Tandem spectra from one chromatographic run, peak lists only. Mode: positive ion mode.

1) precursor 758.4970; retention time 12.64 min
Peak m/z;INTENSITY
758.498;100
228.201;6
149.064;4
676.984;4
346.276;3
421.946;3
129.104;3
596.851;3
336.216;3
503.042;3
730.463;3
547.331;2
194.118;2
370.944;2
457.238;2
520.212;2
567.995;2
684.337;2

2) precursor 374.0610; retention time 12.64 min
Peak m/z;INTENSITY
268.002;100
268.993;62
267.003;48
357.071;19
356.069;17
73.049;13
203.167;7
254.972;7
266.171;7
133.090;7
289.141;7
74.049;6
325.982;6
324.990;6
268.931;5
263.914;5
270.000;5
283.055;5

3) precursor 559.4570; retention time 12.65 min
Peak m/z;INTENSITY
222.151;100
520.276;16
501.391;9
387.250;8
440.247;7
519.253;7
549.982;6
195.964;6
279.831;6
301.181;6
513.050;6
519.273;6
457.064;5
467.141;5
514.328;5
141.090;5
217.979;5
516.367;5

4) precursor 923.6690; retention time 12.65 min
Peak m/z;INTENSITY
923.668;100
641.443;10
810.804;5
562.511;4
753.858;3
839.168;3
104.105;3
323.059;3
842.922;3
357.924;3
491.054;3
696.293;3
215.142;3
639.329;3
922.028;3

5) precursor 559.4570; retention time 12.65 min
Peak m/z;INTENSITY
222.148;100
514.259;12
519.253;11
241.147;10
121.104;8
223.150;7
223.137;7
559.457;7
249.158;6
500.385;5
449.245;5
332.136;5
419.261;5
275.169;4
498.449;4

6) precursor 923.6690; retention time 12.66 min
Peak m/z;INTENSITY
796.530;100
460.299;87
315.112;69
682.995;67
835.825;67
675.745;64
455.664;56
593.884;56
97.054;54
301.201;54
612.573;51
906.696;51
882.981;49
400.236;46
441.113;46
863.571;46
907.884;46

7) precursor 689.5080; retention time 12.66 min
Peak m/z;INTENSITY
689.518;100
549.491;56
549.471;12
633.146;10
219.206;9
564.407;8
326.182;7
387.215;7
320.162;5
557.490;5
404.147;5
550.481;5
151.073;4
603.384;4
608.394;4
627.494;4
203.127;4
379.086;4

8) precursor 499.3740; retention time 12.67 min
Peak m/z;INTENSITY
459.331;100
459.319;42
310.287;38
160.132;34
455.331;31
81.072;25
439.340;25
99.046;24
181.161;22
377.800;22
271.042;21
370.197;20
310.881;19
333.296;19
184.109;18
252.142;18
289.084;18
358.099;18

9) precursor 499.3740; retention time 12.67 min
Peak m/z;INTENSITY
471.230;100
262.926;93
256.228;90
419.336;90
482.300;80
468.088;77
376.942;73
441.367;70
482.214;70
433.216;67
457.293;67
121.101;63
241.188;63
298.940;63
107.052;60
120.060;60
427.317;60
459.346;60

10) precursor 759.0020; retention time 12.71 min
Peak m/z;INTENSITY
749.993;100
674.527;80
707.455;69
134.072;67
429.076;65
519.359;61
507.285;57
278.210;53
741.732;53
518.993;49
659.353;49
715.503;49
481.327;47
742.620;47
167.111;45
406.297;45
675.410;45
436.333;43

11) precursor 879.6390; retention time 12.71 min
Peak m/z;INTENSITY
879.641;100
133.095;5
629.400;4
860.781;3
579.375;3
748.834;3
636.030;3
607.566;2
861.379;2
161.121;2
650.637;2
243.125;2
449.135;2
602.019;2
684.841;2
216.133;2
593.298;2

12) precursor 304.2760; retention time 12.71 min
Peak m/z;INTENSITY
247.144;100
260.146;53
136.126;33
91.051;23
187.030;23
235.133;23
107.083;22
107.093;22
123.103;22
244.076;21
194.101;20
81.070;20
150.143;20
223.170;20
288.169;20
142.066;19
261.149;19
175.148;18

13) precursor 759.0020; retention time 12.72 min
Peak m/z;INTENSITY
759.006;100
117.093;7
730.461;6
631.054;5
714.439;4
383.201;4
514.480;4
93.072;4
735.996;4
357.774;3
720.445;3
177.168;3
584.437;3
733.024;3
531.223;3
541.397;3
657.903;3
749.223;3

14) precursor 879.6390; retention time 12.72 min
Peak m/z;INTENSITY
879.647;100
183.101;4
558.464;4
414.114;2
795.543;2
686.182;2
297.820;2
336.989;2
159.102;2
310.703;2
806.042;2
870.537;2
594.348;2
686.729;2
817.579;2
845.627;2
862.933;2
872.601;2

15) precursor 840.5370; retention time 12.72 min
Peak m/z;INTENSITY
840.534;100
520.351;5
647.073;4
318.970;4
755.237;4
519.505;4
249.061;3
400.883;3
658.344;3
649.297;2
441.308;2
562.063;2
689.079;2
796.643;2
655.740;2
568.271;2
826.770;2

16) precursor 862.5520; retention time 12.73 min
Peak m/z;INTENSITY
862.545;100
117.098;8
825.037;8
650.603;7
834.530;7
695.378;6
789.587;6
727.470;6
822.494;6
322.236;5
787.419;5
351.757;5
747.465;5

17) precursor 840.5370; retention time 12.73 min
Peak m/z;INTENSITY
840.549;100
435.988;9
759.411;7
388.177;5
800.976;5
297.816;4
823.048;4
292.060;4
371.216;4
688.898;4
805.475;4
767.313;3
781.433;3
398.228;3
713.138;3
422.204;3
775.909;3
789.984;3

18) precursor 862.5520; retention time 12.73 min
Peak m/z;INTENSITY
862.559;100
251.198;43
133.090;27
513.329;14
515.318;14
550.031;14
491.251;13
601.274;12
467.737;11
618.388;11
834.532;11
635.197;9
817.407;9
817.793;9

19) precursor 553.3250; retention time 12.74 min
Peak m/z;INTENSITY
357.105;100
536.503;97
100.121;92
288.326;86
203.105;83
278.015;83
424.335;75
266.166;69
508.410;69
385.201;67
239.000;64
475.290;58
107.967;56
507.352;56
115.112;53
224.970;53
137.053;50
161.044;50

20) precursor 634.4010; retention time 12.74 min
Peak m/z;INTENSITY
237.096;100
634.404;94
317.057;58
156.990;54
471.731;52
462.368;51
579.813;51
564.396;49
231.162;40
573.533;40
490.405;38
99.078;37
223.889;37
274.226;35
462.249;32
500.118;32
571.353;32
627.349;32

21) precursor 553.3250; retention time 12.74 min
Peak m/z;INTENSITY
451.381;100
150.053;70
464.075;57
285.297;55
513.378;53
280.262;49
192.040;47
515.430;47
133.087;45
177.104;45
157.121;43
349.242;43
99.077;38
252.153;38
327.205;38
469.301;38
524.323;38

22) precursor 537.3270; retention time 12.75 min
Peak m/z;INTENSITY
497.286;100
537.321;87
422.112;81
415.814;56
97.104;48
347.170;48
371.098;37
526.289;35
193.085;33
237.116;32
240.153;29
107.968;28
124.114;28
240.240;28
419.312;28
465.285;28
115.075;27
501.406;27

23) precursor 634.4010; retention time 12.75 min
Peak m/z;INTENSITY
115.078;100
606.385;70
293.228;63
134.092;57
121.105;54
489.213;54
371.151;50
295.984;48
543.424;48
622.895;48
515.414;46
328.198;43
256.828;41
328.095;41
447.047;41
622.204;41
158.958;39
393.951;39

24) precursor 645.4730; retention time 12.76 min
Peak m/z;INTENSITY
645.466;100
233.118;30
269.135;27
408.075;24
287.142;21
519.279;21
561.362;21
629.013;21
96.089;20
199.121;20
354.711;19
151.081;19
353.130;19
452.956;19
256.270;18
290.147;18
396.248;18
117.096;17

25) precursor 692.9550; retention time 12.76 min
Peak m/z;INTENSITY
647.468;100
675.314;86
530.411;76
309.283;70
231.119;68
561.376;68
611.387;59
493.457;57
301.273;54
311.290;54
466.235;54
523.327;54
549.758;54
261.049;51
403.900;51
567.439;51
140.065;49
302.076;49

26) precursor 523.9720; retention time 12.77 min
Peak m/z;INTENSITY
355.337;100
381.319;66
107.047;61
283.179;49
124.085;36
250.108;36
107.963;34
516.786;34
480.403;33
90.974;31
104.992;31
317.245;30
402.188;28
125.015;27
133.085;27
237.186;27
260.982;27
336.248;27

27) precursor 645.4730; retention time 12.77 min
Peak m/z;INTENSITY
133.096;100
640.366;89
133.083;70
459.376;55
117.966;47
381.347;47
516.415;47
600.430;45
536.984;43
429.340;42
618.001;40
219.220;38
289.107;38
409.759;38
529.612;38
457.314;34
520.062;34

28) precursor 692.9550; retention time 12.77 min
Peak m/z;INTENSITY
692.948;100
373.203;34
414.280;32
634.235;19
619.417;19
428.035;15
215.139;12
417.357;12
527.895;12
658.178;12
117.084;11
193.033;11
513.215;11
381.377;10
451.314;10
578.374;10
653.424;10
302.082;10

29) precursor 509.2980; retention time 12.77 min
Peak m/z;INTENSITY
283.197;100
283.183;72
349.083;58
265.187;56
466.151;52
451.434;50
468.356;48
229.081;44
111.112;42
338.067;42
429.291;42
159.074;40
425.222;40
242.878;38
323.104;38
220.128;36
279.061;36
283.168;36

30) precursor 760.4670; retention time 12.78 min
Peak m/z;INTENSITY
233.184;100
133.091;72
422.087;72
365.966;54
655.585;54
661.128;54
595.193;48
731.958;48
574.232;46
293.086;44
431.103;44
714.448;43
449.082;41
633.468;41
753.040;38
746.323;36
572.880;34
579.507;34

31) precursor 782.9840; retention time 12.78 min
Peak m/z;INTENSITY
393.296;100
782.995;98
393.309;44
394.307;40
413.260;36
457.058;14
775.052;12
752.987;11
414.272;11
569.341;7
385.235;6
84.048;6
233.806;6
339.236;5
741.416;5
641.456;5
353.183;5
469.967;5

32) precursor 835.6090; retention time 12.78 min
Peak m/z;INTENSITY
835.612;100
244.171;13
742.528;9
752.992;9
357.064;9
816.453;8
221.082;5
432.103;4
609.273;4
828.562;4
703.783;4
356.082;3
373.091;3
755.386;3
817.619;3
563.372;3
790.488;3
222.067;3

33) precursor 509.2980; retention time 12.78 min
Peak m/z;INTENSITY
379.379;100
137.129;69
466.332;69
352.213;62
128.109;58
385.144;52
469.031;46
99.044;42
210.155;42
190.128;38
294.217;38
274.152;37
133.088;35
203.027;35
424.205;35

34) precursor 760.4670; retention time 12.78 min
Peak m/z;INTENSITY
760.478;100
464.877;3
222.170;3
731.468;3
731.971;2
394.324;2
640.438;2
732.469;2
724.510;2
549.756;2
644.954;2
654.592;2
369.372;2
747.077;2
115.074;1
270.964;1
503.839;1
506.233;1

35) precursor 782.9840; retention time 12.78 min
Peak m/z;INTENSITY
393.299;100
413.265;28
413.283;21
117.096;7
414.259;6
394.313;6
414.278;5
619.373;5
81.030;4
724.493;4

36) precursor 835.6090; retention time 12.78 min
Peak m/z;INTENSITY
223.088;100
708.972;75
579.970;68
586.594;51
694.444;47
355.073;46
581.133;44
793.439;44
596.905;42
355.084;40
59.028;39
721.065;39
273.164;37
545.354;37
551.348;37
751.430;37
817.285;37
275.092;35

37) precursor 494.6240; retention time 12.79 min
Peak m/z;INTENSITY
151.149;100
159.078;90
483.059;90
227.024;88
320.098;85
179.190;68
341.289;63
333.157;61
313.993;56
226.957;51
245.086;51
353.834;51
413.346;51
89.060;49
111.079;49
421.200;46
133.080;44
245.215;44

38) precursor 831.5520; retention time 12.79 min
Peak m/z;INTENSITY
831.548;100
355.076;56
413.262;14
291.225;8
356.067;8
221.085;7
281.048;6
415.037;6
295.108;5
262.177;5
341.031;4
531.927;4
496.335;4
413.279;4
177.116;4
189.153;4
341.016;4
445.745;4

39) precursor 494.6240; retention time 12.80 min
Peak m/z;INTENSITY
267.061;100
477.229;97
309.082;87
433.076;84
486.109;84
316.961;81
249.170;77
291.237;77
477.362;74
111.112;64
414.338;64
453.329;64
137.128;61

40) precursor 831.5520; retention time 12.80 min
Peak m/z;INTENSITY
831.543;100
355.066;18
281.046;11
429.095;10
286.008;6
175.138;5
543.206;5
595.439;5
355.085;4
615.447;4
263.187;4
484.175;4
413.265;4
430.104;4
415.047;3
539.098;3
266.992;3
441.298;3

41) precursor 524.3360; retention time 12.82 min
Peak m/z;INTENSITY
524.332;100
496.275;88
225.196;69
269.056;43
259.119;38
289.017;35
168.061;27
283.182;26
442.809;26
483.439;26
507.393;26
73.047;25
265.084;25
164.837;24
256.133;24
256.834;24
441.288;24

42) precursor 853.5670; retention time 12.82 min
Peak m/z;INTENSITY
853.567;100
676.902;6
491.254;5
686.458;5
708.480;5
826.570;4
783.472;4
89.057;4
694.446;3
731.986;3
309.215;3
591.726;3
642.421;3
642.934;3
664.399;3
579.347;3
607.751;3
795.442;3

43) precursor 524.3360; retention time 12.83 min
Peak m/z;INTENSITY
423.231;100
443.797;71
316.129;56
496.104;54
380.186;48
288.180;46
342.176;46
442.823;44
485.280;44
247.168;42
301.176;40
484.323;38
93.068;37
218.045;37
206.006;35
375.276;35

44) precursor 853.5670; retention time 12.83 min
Peak m/z;INTENSITY
853.573;100
665.474;15
467.334;7
485.857;7
686.432;6
414.224;6
401.219;6
792.428;5
686.464;5
707.510;4
214.161;4
567.868;4
343.239;4
621.756;3
527.381;3
580.148;3
835.538;3
708.456;3

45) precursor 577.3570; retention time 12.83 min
Peak m/z;INTENSITY
424.734;100
519.447;70
559.394;66
291.119;50
560.346;50
69.066;45
162.938;45
287.127;41
493.246;41
575.583;39
534.097;37
174.029;36
331.199;36
475.085;36
496.956;36
537.290;36
123.043;34
220.774;32

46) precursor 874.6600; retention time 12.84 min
Peak m/z;INTENSITY
483.374;100
271.265;70
227.244;52
335.211;48
163.118;39
329.317;39
271.276;35
191.130;34
205.136;32
775.271;29
706.426;28
764.675;28
829.365;27
274.165;23
665.428;23
101.096;22
315.277;22
801.667;22

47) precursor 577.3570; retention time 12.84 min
Peak m/z;INTENSITY
577.360;100
282.054;56
260.986;52
365.245;47
301.228;45
541.009;43
520.444;41
253.216;39
152.113;33
433.287;30
532.033;30
514.206;29
123.080;26
536.242;26
473.449;24
537.332;24
229.081;22
308.265;22

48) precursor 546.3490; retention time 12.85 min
Peak m/z;INTENSITY
446.776;100
320.247;88
514.181;79
490.355;69
464.333;67
529.430;67
104.108;62
117.095;60
185.949;60
259.177;60
360.101;57
418.264;57
448.344;57
505.326;52
265.229;50
277.969;50
403.732;50
263.123;48

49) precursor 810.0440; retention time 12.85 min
Peak m/z;INTENSITY
810.035;100
661.809;9
530.288;5
661.642;5
382.798;5
731.237;4
209.004;4
402.925;4
767.482;4
770.411;3
614.321;3
437.208;3
133.083;3
306.181;3
555.266;3
620.914;3
103.076;3
377.088;3

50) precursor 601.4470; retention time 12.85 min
Peak m/z;INTENSITY
601.446;100
265.138;32
573.361;29
481.372;25
159.043;13
378.049;12
100.106;11
139.919;11
393.263;11
431.386;11
263.124;10
489.160;10
280.280;10
339.228;10
574.327;10
175.132;9
185.132;9
433.143;9

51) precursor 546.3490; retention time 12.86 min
Peak m/z;INTENSITY
309.206;100
465.263;82
327.120;69
274.075;53
278.922;53
433.144;53
529.335;53
288.988;51
419.245;51
241.007;47
335.344;47
185.080;44
304.989;44
468.045;42
177.105;40
235.130;40
297.780;40
487.423;40

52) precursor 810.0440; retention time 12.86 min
Peak m/z;INTENSITY
810.044;100
510.379;6
598.898;5
726.019;5
294.170;5
598.383;5
697.472;5
576.369;5
362.160;4
620.372;4
639.526;4
752.337;4

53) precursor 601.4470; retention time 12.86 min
Peak m/z;INTENSITY
601.449;100
446.060;38
404.892;27
473.227;20
221.152;14
305.197;11
399.220;10
454.362;10
312.911;9
466.293;9
285.706;9
375.361;9
242.945;8
555.364;8
364.263;8
458.367;8

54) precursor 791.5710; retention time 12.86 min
Peak m/z;INTENSITY
368.254;100
178.097;91
707.309;87
194.115;81
115.074;74
280.143;74
185.115;69
733.448;67
620.911;59
157.099;54
485.174;54
700.437;54
281.180;52
769.145;52
643.423;50
234.152;48
505.335;46
370.215;44

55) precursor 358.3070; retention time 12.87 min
Peak m/z;INTENSITY
116.050;100
242.149;100
121.083;96
88.023;92
88.001;79
173.052;79

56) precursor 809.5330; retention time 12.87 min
Peak m/z;INTENSITY
659.187;100
399.218;52
499.235;49
742.513;48
186.158;44
665.442;38
802.875;32
301.046;31
623.434;31
806.591;31
111.079;30
309.186;30
608.658;30
692.250;30
403.329;28
621.392;28
539.486;27
768.885;25

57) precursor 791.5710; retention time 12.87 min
Peak m/z;INTENSITY
791.582;100
503.342;5
575.844;5
745.403;3
594.625;3
728.594;2
783.080;2
707.006;2
131.073;2
272.183;2
412.286;2
511.763;2
585.644;2
591.339;2
755.545;2
270.933;1
599.215;1
122.984;1

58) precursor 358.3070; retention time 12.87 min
Peak m/z;INTENSITY
151.067;100
209.021;94
157.026;83
148.113;78
173.067;72
116.056;69
133.086;69
358.312;69
134.007;64
218.203;64
90.094;58
217.194;58
301.102;58
151.093;56
203.163;56
229.112;56
184.008;53
88.021;50

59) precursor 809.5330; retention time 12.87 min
Peak m/z;INTENSITY
809.524;100
721.888;11
462.311;10
620.416;9
617.507;9
515.247;7
538.121;7
725.482;7
184.069;6
110.047;6
461.208;6
637.140;5
598.386;5
651.980;5
688.078;5
725.281;5

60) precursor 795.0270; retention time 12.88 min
Peak m/z;INTENSITY
795.037;100
594.105;5
696.284;3
737.529;3
727.269;2
529.398;2
547.678;2
762.580;2
507.718;2
580.560;2
277.993;1
466.330;1
554.881;1
608.777;1
764.473;1
780.690;1
206.885;1
499.933;1

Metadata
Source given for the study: cover crops
Preparation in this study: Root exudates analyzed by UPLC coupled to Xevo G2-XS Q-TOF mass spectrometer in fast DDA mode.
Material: root exudate
Data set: CoverCrop RootExudates LCMS/MS DDA
